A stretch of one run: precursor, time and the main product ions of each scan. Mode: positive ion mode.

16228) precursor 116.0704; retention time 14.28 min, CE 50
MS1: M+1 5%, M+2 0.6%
```
[70.0650:999]
[116.0705:210]
```

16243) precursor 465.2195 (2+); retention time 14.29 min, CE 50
```
[143.0820:109]
[145.0601:88]
[155.4566:88]
[187.3465:89]
[228.3966:330]
[228.4285:999]
[269.9565:77]
[379.3006:93]
[388.2229:115]
[539.2203:80]
```

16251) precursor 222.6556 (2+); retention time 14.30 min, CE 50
```
[52.6877:60]
[60.0556:211]
[70.0650:999]
[86.0965:106]
[102.6179:53]
[112.0871:70]
[116.0713:56]
[144.0147:71]
[154.0871:55]
[175.1188:143]
[228.4166:308]
[232.2706:62]
[288.2052:95]
[291.7205:50]
```

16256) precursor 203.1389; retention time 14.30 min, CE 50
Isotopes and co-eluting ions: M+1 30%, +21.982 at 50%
```
[69.7149:257]
[84.0808:838]
[86.0965:999]
[124.6287:268]
```

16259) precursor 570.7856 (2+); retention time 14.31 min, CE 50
```
[127.0865:101]
[129.1019:318]
[138.1074:68]
[173.0569:71]
[187.7412:74]
[209.0495:65]
[228.4172:999]
[254.0839:66]
[390.7531:66]
[726.3879:82]
[1020.6219:69]
```

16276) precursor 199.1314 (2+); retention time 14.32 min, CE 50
```
[58.0445:69]
[67.0317:69]
[67.0544:75]
[70.0288:277]
[70.0651:75]
[84.0443:169]
[84.0806:999]
[86.0967:141]
[110.0711:446]
[111.9057:72]
[116.0340:392]
[156.0765:408]
[204.2718:64]
[228.4175:453]
```

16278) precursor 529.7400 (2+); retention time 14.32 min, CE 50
```
[123.7647:137]
[129.1026:309]
[154.0908:140]
[196.9442:128]
[203.1038:150]
[228.4178:999]
[574.5864:160]
```

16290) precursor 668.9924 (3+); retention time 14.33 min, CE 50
```
[171.0769:269]
[187.1074:286]
[228.4251:403]
[247.5653:120]
[470.0302:127]
[583.3050:127]
[601.9779:164]
[602.3110:172]
[647.6581:978]
[647.9922:999]
[648.3291:454]
[648.6669:205]
[724.3518:121]
[1935.2273:143]
```

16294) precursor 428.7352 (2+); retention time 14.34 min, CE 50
```
[101.0705:118]
[112.7307:112]
[129.1019:259]
[228.4177:999]
[364.7047:149]
[446.2379:135]
[478.4150:155]
[600.3635:113]
[617.9915:133]
```

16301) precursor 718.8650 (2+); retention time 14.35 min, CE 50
```
[171.0765:192]
[187.1083:311]
[228.4080:224]
[228.4348:100]
[275.0932:67]
[357.1771:135]
[484.2563:104]
[518.0756:82]
[625.2986:173]
[625.8145:80]
[718.8674:999]
[1010.7800:86]
[1063.5190:90]
[1249.6028:116]
```

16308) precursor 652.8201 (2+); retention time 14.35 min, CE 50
```
[137.9790:222]
[143.0823:272]
[228.4064:553]
[228.4360:506]
[295.5352:264]
[295.5809:221]
[380.1373:235]
[507.2597:232]
[622.6722:270]
[652.8202:999]
[758.3650:295]
[951.6137:223]
```

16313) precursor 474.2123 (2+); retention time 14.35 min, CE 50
```
[104.5857:283]
[115.6451:273]
[160.4189:334]
[221.8891:293]
[228.4065:999]
[228.4494:304]
[228.4727:295]
[329.3452:266]
[344.3947:298]
[507.1531:302]
[943.3239:313]
```

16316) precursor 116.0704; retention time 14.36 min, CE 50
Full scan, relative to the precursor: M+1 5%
```
[70.0650:999]
[116.0705:209]
```

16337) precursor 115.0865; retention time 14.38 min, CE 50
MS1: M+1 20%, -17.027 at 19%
```
[57.3439:30]
[61.4545:27]
[67.7892:29]
[70.0650:999]
[115.0866:104]
```

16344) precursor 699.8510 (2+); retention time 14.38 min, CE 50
```
[147.1116:265]
[164.9118:201]
[171.0768:463]
[223.4784:174]
[228.4234:999]
[388.2189:344]
[417.4948:205]
[521.5718:199]
[898.3944:235]
[983.4829:334]
[1011.4797:272]
```

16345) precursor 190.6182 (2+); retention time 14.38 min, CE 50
```
[56.0495:93]
[62.8130:34]
[83.0604:38]
[84.0807:999]
[85.0842:107]
[86.0965:65]
[93.6319:31]
[95.0603:43]
[110.0711:508]
[111.0745:41]
[156.0766:352]
[157.0807:48]
[228.4118:101]
[337.5057:30]
```

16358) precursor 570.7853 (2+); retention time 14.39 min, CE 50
```
[127.0861:211]
[129.1025:999]
[134.0349:188]
[149.1908:174]
[228.4319:330]
[508.3160:185]
[754.1885:181]
[769.3937:252]
```

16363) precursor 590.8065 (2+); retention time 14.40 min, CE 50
```
[147.1142:202]
[228.3999:764]
[228.4324:999]
[271.7406:181]
```

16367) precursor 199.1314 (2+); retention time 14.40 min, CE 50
```
[56.0493:77]
[67.0542:52]
[70.0286:279]
[83.0603:34]
[84.0443:138]
[84.0807:999]
[86.0961:105]
[93.0447:34]
[95.0605:37]
[110.0712:554]
[116.0342:351]
[156.0766:475]
[228.4178:80]
[269.1605:35]
```

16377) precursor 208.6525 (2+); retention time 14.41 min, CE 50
```
[60.0556:169]
[70.0650:990]
[84.0445:100]
[84.0807:999]
[86.0965:220]
[86.2204:66]
[112.0872:169]
[130.0862:100]
[225.1716:108]
[228.4176:845]
[257.4774:71]
```

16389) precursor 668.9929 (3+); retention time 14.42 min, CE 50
```
[171.0760:175]
[187.1083:156]
[228.4104:419]
[243.7428:124]
[601.9781:288]
[647.6649:999]
[647.9944:507]
[668.9929:182]
[888.5770:121]
```

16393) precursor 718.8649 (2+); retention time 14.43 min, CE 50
```
[152.3815:133]
[187.1093:145]
[211.1189:125]
[228.4121:999]
[260.6583:132]
[718.8676:538]
```

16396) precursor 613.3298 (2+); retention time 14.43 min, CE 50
```
[157.6069:208]
[167.0936:355]
[195.0874:339]
[201.6655:216]
[228.4243:428]
[239.1137:999]
[352.1965:271]
[364.0755:224]
[454.9890:217]
[613.3290:331]
[849.5605:224]
[1101.3427:238]
```

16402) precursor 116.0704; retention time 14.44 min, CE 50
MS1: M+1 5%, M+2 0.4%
```
[70.0650:999]
[116.0705:206]
```

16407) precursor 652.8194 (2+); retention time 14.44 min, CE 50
```
[141.0663:184]
[228.3981:299]
[228.4291:999]
[251.1154:213]
[322.5634:172]
[331.6015:174]
[354.8247:182]
[390.0325:180]
[639.0430:179]
[652.8237:866]
```

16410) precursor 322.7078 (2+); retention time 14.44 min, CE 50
```
[70.0651:167]
[72.0807:94]
[84.0806:999]
[85.0846:47]
[86.0961:219]
[102.0554:56]
[112.0875:46]
[129.1025:77]
[175.1190:106]
[201.1246:64]
[228.4154:153]
[516.3141:93]
```

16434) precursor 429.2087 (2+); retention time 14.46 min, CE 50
```
[134.2262:155]
[135.4768:147]
[228.4259:999]
[519.6771:165]
```

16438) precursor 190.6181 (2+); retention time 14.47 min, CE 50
```
[56.0493:63]
[67.0542:17]
[83.0605:20]
[84.0807:999]
[85.0840:22]
[86.0963:70]
[95.0604:40]
[110.0712:496]
[111.0751:18]
[156.0767:397]
[167.6158:13]
[228.4256:57]
[251.1509:17]
[269.1584:14]
```

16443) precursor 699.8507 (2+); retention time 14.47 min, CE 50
```
[147.1127:404]
[171.0757:726]
[177.7001:284]
[178.9865:291]
[228.4276:737]
[388.2188:318]
[463.8514:294]
[823.3834:364]
[983.4910:999]
[1152.1881:331]
```

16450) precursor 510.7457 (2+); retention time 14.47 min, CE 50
```
[129.1730:214]
[156.5503:208]
[228.4275:999]
[295.1736:229]
[310.7547:210]
```

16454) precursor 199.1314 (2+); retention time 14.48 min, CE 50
```
[56.0493:70]
[67.0543:38]
[70.0287:72]
[72.0808:23]
[84.0445:30]
[84.0807:999]
[86.0964:84]
[95.0605:52]
[110.0712:474]
[116.0342:107]
[156.0767:459]
[190.6188:26]
[228.4287:63]
[269.1615:38]
```

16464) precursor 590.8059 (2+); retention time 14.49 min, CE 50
```
[125.4355:48]
[127.0868:52]
[129.1022:53]
[228.4099:999]
[228.4420:128]
[244.1645:54]
[254.2804:53]
[301.1883:68]
[590.8058:85]
[712.3403:69]
[814.2229:57]
[872.0916:50]
[1001.6030:50]
```

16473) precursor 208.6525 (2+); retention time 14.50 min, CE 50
```
[60.0556:102]
[67.0543:74]
[69.0698:73]
[70.0650:999]
[84.0806:973]
[85.0649:65]
[86.0963:218]
[112.0869:203]
[129.1024:95]
[130.0858:113]
[157.1088:127]
[183.1495:67]
[225.1720:71]
[242.1983:101]
```

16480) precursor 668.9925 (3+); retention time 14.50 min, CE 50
```
[187.1071:448]
[228.4028:951]
[228.4337:895]
[279.9380:322]
[477.2284:320]
[524.8127:326]
[647.6602:999]
[647.9934:763]
[648.3266:433]
```

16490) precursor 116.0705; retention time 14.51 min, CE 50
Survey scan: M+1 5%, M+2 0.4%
```
[70.0650:999]
[116.0705:199]
```

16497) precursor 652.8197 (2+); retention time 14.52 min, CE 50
```
[142.3052:223]
[228.4022:999]
[228.4343:791]
[359.8520:236]
[479.2612:215]
[571.1260:258]
[806.4804:230]
```

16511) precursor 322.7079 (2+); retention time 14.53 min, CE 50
```
[70.0650:100]
[72.0808:114]
[82.4655:40]
[84.0806:999]
[86.0963:271]
[88.2221:45]
[129.1026:55]
[175.1196:72]
[201.1234:48]
[219.9902:43]
[228.4172:572]
[516.3149:65]
```

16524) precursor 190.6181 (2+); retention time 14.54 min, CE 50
```
[56.0494:72]
[67.0542:29]
[83.0601:19]
[84.0807:999]
[85.0842:25]
[86.0963:89]
[95.0607:33]
[110.0711:495]
[156.0767:375]
[166.0606:22]
[190.6179:16]
[223.1562:20]
[228.4261:67]
[269.1603:17]
```

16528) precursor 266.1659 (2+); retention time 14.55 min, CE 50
```
[60.0557:88]
[70.0649:512]
[84.0806:999]
[86.0965:102]
[94.8410:66]
[95.6647:68]
[104.6813:69]
[110.0713:215]
[112.0872:130]
[129.1024:166]
[130.0866:89]
[225.1718:127]
[228.4001:548]
[228.4326:722]
```

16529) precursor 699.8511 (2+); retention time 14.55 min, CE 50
```
[171.3122:195]
[180.4291:196]
[228.4008:918]
[228.4327:999]
[284.4826:233]
[304.1605:464]
[305.7605:195]
[352.2238:215]
[719.8555:235]
```

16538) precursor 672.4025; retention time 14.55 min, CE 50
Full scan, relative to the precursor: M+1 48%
```
[73.1763:109]
[82.4902:128]
[89.3852:110]
[228.2702:129]
[228.3638:196]
[228.4186:999]
[228.4677:151]
[234.9893:107]
[318.7583:108]
[423.6447:107]
```

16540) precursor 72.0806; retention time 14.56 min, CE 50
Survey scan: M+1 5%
```
[55.0541:34]
[72.0807:999]
```

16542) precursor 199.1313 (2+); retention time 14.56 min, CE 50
```
[56.0495:85]
[67.0543:31]
[69.0696:24]
[70.0287:64]
[83.0602:26]
[84.0807:999]
[86.0965:106]
[87.2016:24]
[95.0606:37]
[110.0712:525]
[116.0351:49]
[156.0766:432]
[228.4181:60]
[237.7438:26]
```

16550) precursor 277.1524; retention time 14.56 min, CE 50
```
[56.0494:38]
[57.0527:18]
[67.0539:11]
[84.0444:12]
[84.0806:999]
[85.0839:686]
[101.1071:16]
[102.1105:19]
[129.1021:41]
[130.0859:12]
[130.1059:39]
[148.1151:10]
[260.1319:41]
```

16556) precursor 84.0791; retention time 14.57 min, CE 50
```
[50.9777:16]
[55.0543:24]
[56.0494:275]
[84.0807:999]
```

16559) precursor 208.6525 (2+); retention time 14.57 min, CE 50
```
[56.0495:48]
[60.0556:103]
[69.0699:79]
[70.0650:900]
[84.0806:999]
[85.0646:48]
[86.0963:156]
[112.0867:215]
[129.1023:98]
[130.0861:121]
[157.1080:142]
[183.1495:66]
[225.1707:62]
[242.1977:113]
```

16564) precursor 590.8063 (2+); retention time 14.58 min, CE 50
```
[123.0079:60]
[124.0596:67]
[127.0862:62]
[129.1024:70]
[179.0977:65]
[211.1861:78]
[228.4225:999]
[251.1147:58]
[349.0635:63]
[590.8055:88]
[608.0081:66]
[864.4745:69]
```

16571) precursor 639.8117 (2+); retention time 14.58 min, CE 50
```
[133.4701:264]
[155.9852:255]
[171.0762:363]
[228.4016:544]
[228.4320:986]
[245.3089:261]
[281.5679:289]
[335.7802:288]
[345.6905:273]
[566.1776:305]
[582.2958:532]
[639.8163:999]
[674.6912:287]
[737.8215:361]
```

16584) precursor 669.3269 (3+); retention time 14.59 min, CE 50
```
[183.1410:162]
[191.8160:166]
[228.4284:999]
[357.8202:156]
[438.1295:174]
[468.9062:193]
[647.6619:676]
[647.9974:541]
```

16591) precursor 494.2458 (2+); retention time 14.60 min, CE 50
```
[129.1028:340]
[145.0611:176]
[222.2592:190]
[228.3798:271]
[228.4238:999]
[228.4773:186]
[331.2082:260]
```

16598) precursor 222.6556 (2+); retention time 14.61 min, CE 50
```
[60.0557:249]
[70.0650:999]
[86.0965:168]
[100.5276:55]
[109.3036:61]
[116.0704:75]
[128.9996:55]
[150.2749:63]
[154.9083:64]
[175.1205:131]
[214.1424:56]
[228.4173:466]
[242.1981:71]
[249.5457:55]
```

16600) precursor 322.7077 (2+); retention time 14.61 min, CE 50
```
[70.0652:83]
[84.0806:454]
[86.0965:100]
[90.8451:70]
[114.1791:69]
[131.4823:64]
[156.5329:70]
[200.3280:74]
[228.3956:224]
[228.4268:999]
[254.7757:67]
[291.9622:67]
[292.9597:78]
[568.1030:76]
```

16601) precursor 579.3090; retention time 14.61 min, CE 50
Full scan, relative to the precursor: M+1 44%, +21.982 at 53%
```
[70.0651:972]
[75.0759:470]
[77.4537:483]
[93.5570:441]
[94.5684:386]
[161.9251:407]
[228.4142:999]
```

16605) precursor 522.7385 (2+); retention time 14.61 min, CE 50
```
[112.7200:161]
[209.2609:158]
[228.4087:999]
[228.4390:318]
[280.3121:154]
[443.3148:164]
[489.0627:159]
[607.4951:178]
```

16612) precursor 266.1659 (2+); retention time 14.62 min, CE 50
```
[60.0557:62]
[69.0699:83]
[70.0650:532]
[84.0806:999]
[86.0964:94]
[110.0716:135]
[112.0866:156]
[129.1020:165]
[130.0863:102]
[147.1117:58]
[174.1353:55]
[225.1724:90]
[228.4028:55]
[242.1965:96]
```

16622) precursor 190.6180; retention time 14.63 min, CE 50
```
[84.0807:999]
[110.0714:344]
[111.8468:100]
[156.0766:232]
```

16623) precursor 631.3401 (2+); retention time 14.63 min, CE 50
```
[228.3992:502]
[228.4301:999]
[324.0645:163]
[622.8323:246]
[631.3351:193]
[917.9009:177]
```

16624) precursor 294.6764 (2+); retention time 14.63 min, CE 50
```
[70.0650:285]
[84.0807:999]
[86.0965:179]
[114.2511:111]
[130.0859:155]
[197.1036:301]
[199.9883:105]
[219.6275:100]
[228.4258:305]
```

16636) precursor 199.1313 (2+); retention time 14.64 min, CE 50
```
[58.1585:115]
[64.1928:108]
[70.0286:121]
[70.0651:130]
[72.0809:112]
[74.0968:110]
[82.0650:110]
[84.0806:999]
[86.0965:240]
[110.0715:361]
[116.0338:219]
[146.0681:102]
[156.0767:203]
[228.4173:852]
```

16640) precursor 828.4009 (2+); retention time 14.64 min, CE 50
```
[155.4092:39]
[171.0772:80]
[217.3837:37]
[228.4124:999]
[240.5368:36]
[320.3000:47]
[388.2221:51]
[464.1770:46]
```

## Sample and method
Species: Escherichia coli
MS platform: Thermo Orbitrap Exploris 240
Treatment: untreated growth control
Material: culture supernatant
Time: 4 h
Strain: clinical isolate
Dataset: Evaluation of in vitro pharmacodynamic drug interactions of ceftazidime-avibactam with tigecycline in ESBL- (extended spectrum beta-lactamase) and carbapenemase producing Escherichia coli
